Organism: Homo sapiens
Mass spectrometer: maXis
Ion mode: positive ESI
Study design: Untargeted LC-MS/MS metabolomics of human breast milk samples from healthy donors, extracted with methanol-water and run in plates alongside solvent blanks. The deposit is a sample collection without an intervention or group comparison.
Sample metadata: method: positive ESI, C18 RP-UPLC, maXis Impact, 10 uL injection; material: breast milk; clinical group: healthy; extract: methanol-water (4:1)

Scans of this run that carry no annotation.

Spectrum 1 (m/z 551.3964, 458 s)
strong (>30%): 167.0218 197.1181 243.1424 319.1930 337.2057 374.2564 374.7593
medium (5-30%): 81.0705 109.1002 112.0278 113.0286 123.1156 131.0041 149.0130 161.1349 185.0324 190.0451 206.1235 207.1264 223.0518 263.2406 337.2750 338.2090 355.2150 375.2106 375.2600 378.2787 393.2288

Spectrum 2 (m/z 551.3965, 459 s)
strong (>30%): 167.0217 197.1195 319.1943 337.2044 374.2573 374.7585
medium (5-30%): 131.0029 147.1156 149.0116 161.1345 163.1469 193.1565 206.1250 215.1287 223.0484 243.1409 245.2260 263.2357 264.2397 320.1974 338.2110 341.1928 355.2139 375.2625 376.2564 393.2354 394.2297
weak (<5%): 337.2688

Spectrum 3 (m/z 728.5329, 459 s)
strong (>30%): 374.2572 377.2660
medium (5-30%): 197.1213 337.2045 374.7598 375.2616 378.2720
weak (<5%): 206.1241 263.2385

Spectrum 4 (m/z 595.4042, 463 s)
strong (>30%): 317.1794 335.1912
medium (5-30%): 318.1822 336.1967
weak (<5%): 337.1886

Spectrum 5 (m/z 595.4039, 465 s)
strong (>30%): 317.1799 335.1887
medium (5-30%): 318.1866 336.1967
weak (<5%): 337.2016

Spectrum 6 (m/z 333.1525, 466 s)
strong (>30%): 174.9897 317.1805
medium (5-30%): 105.0327 122.9760 126.9820 134.9928 136.9884 140.9837 147.1156 170.9920 185.0093 224.0448 226.0489 236.0531 241.0402 252.0683 264.0856 267.0813 271.0892 279.0825 283.1061 284.1193 291.1101 297.1385 318.1807 331.1522 331.2101 333.1482

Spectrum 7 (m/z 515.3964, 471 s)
strong (>30%): 112.0281 131.0017 223.0507 231.1436 331.2143 350.2596 387.2411
medium (5-30%): 121.0338 149.0121 167.0221 185.0315 224.0542 295.1923 313.2050 332.2202 333.2223 349.2263 350.7591 351.2571 388.2422 405.2477
weak (<5%): 109.0979 132.0049 171.0161 205.0408 296.1905 314.2024 406.2491

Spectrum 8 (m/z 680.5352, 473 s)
strong (>30%): 353.2665
medium (5-30%): 112.0288 231.1433 350.2579 350.7595 354.2704

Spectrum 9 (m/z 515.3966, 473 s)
strong (>30%): 112.0280 223.0498 231.1424 331.2166 350.2562
medium (5-30%): 95.0882 121.0322 123.1142 131.0016 149.0114 167.0258 224.0541 295.1966 313.2073 332.2175 350.7651 387.2390 388.2385 405.2535
weak (<5%): 148.0602 228.0423

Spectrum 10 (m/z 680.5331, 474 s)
strong (>30%): 353.2666
medium (5-30%): 231.1427 350.2579 350.7601 354.2701

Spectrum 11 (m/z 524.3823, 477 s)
strong (>30%): 208.9933 241.0211 313.2777 403.2135 405.2167 407.2077
medium (5-30%): 166.9869 168.9700 187.0264 221.2333 223.0083 238.0310 239.0222 239.2357 243.0177 295.1928 311.1715 314.2753 316.1734 329.1776 347.1857 359.2478 369.1899 387.2025 406.2199 408.2039 461.2327 479.2542

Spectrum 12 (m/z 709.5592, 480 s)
strong (>30%): 353.2666 379.2819
medium (5-30%): 354.2704 363.2662 380.2861
weak (<5%): 355.2735

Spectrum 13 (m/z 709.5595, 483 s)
strong (>30%): 353.2667 379.2821
medium (5-30%): 354.2696 380.2827
weak (<5%): 184.0731

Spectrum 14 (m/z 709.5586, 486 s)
strong (>30%): 353.2662 379.2825
medium (5-30%): 354.2686 380.2863

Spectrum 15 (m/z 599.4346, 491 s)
strong (>30%): 337.2059
medium (5-30%): 319.1926 338.2082 355.2148

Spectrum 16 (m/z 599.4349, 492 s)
strong (>30%): 337.2054
medium (5-30%): 319.1937 338.2094 355.2167 356.2190

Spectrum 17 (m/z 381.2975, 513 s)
strong (>30%): 174.9904 176.9845 185.0111 189.0059 199.0251 203.0212
medium (5-30%): 131.0009 139.0040 140.9880 142.9973 149.0111 153.0207 157.0164 158.9994 167.0351 169.0338 170.9937 171.0311 172.9917 181.0515 185.0486 187.0049 191.0021 195.0686 207.0677 217.0354 225.0417 337.1642

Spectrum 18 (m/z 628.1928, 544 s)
strong (>30%): 223.0639 225.0427 299.0637 355.0708 359.0291
medium (5-30%): 149.0418 167.0526 207.0282 224.0650 226.0465 227.0252 266.9927 269.0020 281.0544 285.0089 286.0124 287.0052 297.0772 300.0600 301.0581 303.0180 304.0216 341.0116 356.0762 357.0677 371.1055 373.0852 625.2966

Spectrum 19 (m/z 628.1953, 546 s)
strong (>30%): 223.0635 299.0616 355.0729
medium (5-30%): 103.0406 167.0748 169.0310 224.0610 225.0449 226.0536 227.0382 268.9880 281.0497 285.0080 300.0562 301.0677 303.0158 341.0199 356.0728 357.0710 359.0306 360.0287 371.0981 372.1028 373.0765 429.0899 430.0825
weak (<5%): 295.2906 345.0092

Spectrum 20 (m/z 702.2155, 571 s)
strong (>30%): 223.0635 299.0630 355.0712 359.0309
medium (5-30%): 167.0546 184.0736 224.0646 225.0457 266.9991 268.0001 281.0525 285.0103 286.0125 300.0634 303.0175 313.2730 339.2910 341.0203 356.0718 357.0701 360.0292 361.0287 371.1011 372.1049 429.0884 430.0888 431.0826 445.1385

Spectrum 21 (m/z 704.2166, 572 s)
strong (>30%): 223.0646 285.0123 299.0618 355.0703 356.0738 359.0287
medium (5-30%): 167.0564 184.0749 224.0662 225.0437 266.9971 281.0508 286.0119 287.0060 297.0889 298.0843 300.0640 301.0593 339.2906 341.0216 357.0697 360.0315 371.1037 372.1025 373.0920 429.0902 430.0926 445.1247

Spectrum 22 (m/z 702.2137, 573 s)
strong (>30%): 184.0739 223.0641 285.0109 299.0627 355.0714 356.0714 359.0283
medium (5-30%): 167.0545 224.0634 225.0431 267.0034 281.0523 286.0147 297.0856 300.0636 301.0621 303.0205 339.2903 341.0165 343.0191 357.0688 360.0275 361.0306 371.1036 373.0917 429.0893 430.0877 445.1186

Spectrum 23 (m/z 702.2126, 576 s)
strong (>30%): 184.0746 223.0642 299.0630 339.2875 355.0729 359.0287 429.0954
medium (5-30%): 167.0558 207.0278 225.0437 266.9973 281.0479 285.0112 300.0643 303.0184 313.2796 337.2717 340.2943 341.0175 356.0729 357.0737 360.0318 361.0278 364.2603 365.1064 371.0978 373.0837 430.0857

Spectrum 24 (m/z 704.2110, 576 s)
strong (>30%): 184.0736 223.0656 225.0427 299.0631 355.0715 356.0719 357.0674 359.0288
medium (5-30%): 124.9992 167.0541 226.0501 279.2688 281.0477 285.0094 297.0818 300.0716 301.0604 303.0184 313.2710 339.2917 340.2916 341.0147 360.0302 371.0948 373.1119 374.0876 430.0969 431.0803

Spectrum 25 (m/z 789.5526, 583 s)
strong (>30%): 184.0733 603.5347
medium (5-30%): 185.0761 604.5392 605.5444

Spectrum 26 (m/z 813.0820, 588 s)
strong (>30%): 184.0746
medium (5-30%): 117.0904 157.1236 175.1301 207.9959 215.1569 389.2558 447.2892 505.3321 506.3379 621.4097 630.5545 679.4600 735.4993 737.4979 795.5590
weak (<5%): 95.0987 115.0753 186.1332 233.1785 325.0148 371.2431 389.3016 563.3730 622.4393 680.4791 796.5433

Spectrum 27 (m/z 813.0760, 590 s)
strong (>30%): 184.0726
medium (5-30%): 99.0835 115.0772 118.0902 175.1313 185.0745 208.0041 233.1798 291.2363 389.2458 425.7193 440.3246 447.2896 501.3138 503.3176 545.3646 566.3831 621.4183 679.4496 737.5030 738.4886
weak (<5%): 137.1030 311.1737 390.2586 425.3096 426.2961 617.4906 680.4703

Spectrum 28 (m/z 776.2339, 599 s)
strong (>30%): 223.0638 299.0614 355.0703 356.0718 359.0290
medium (5-30%): 167.0563 224.0634 225.0413 266.9963 281.0507 285.0090 286.0104 287.0111 297.0831 298.0872 300.0637 301.0563 303.0166 341.0187 357.0675 360.0286 361.0261 371.0975 372.1039 373.0797 429.0877 445.1179 503.1017

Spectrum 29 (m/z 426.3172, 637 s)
strong (>30%): 165.0912
medium (5-30%): 107.0838 123.0808 137.0954 139.0738 149.0955 162.1135 163.0785 163.1116 165.1255 175.1125 177.0892 177.1312 185.0930 187.1106 189.1269 191.1059 201.1275 204.1151 205.1220 219.1381 247.1658
weak (<5%): 118.9804 135.1210 159.1210 215.1368 261.1852 414.3389
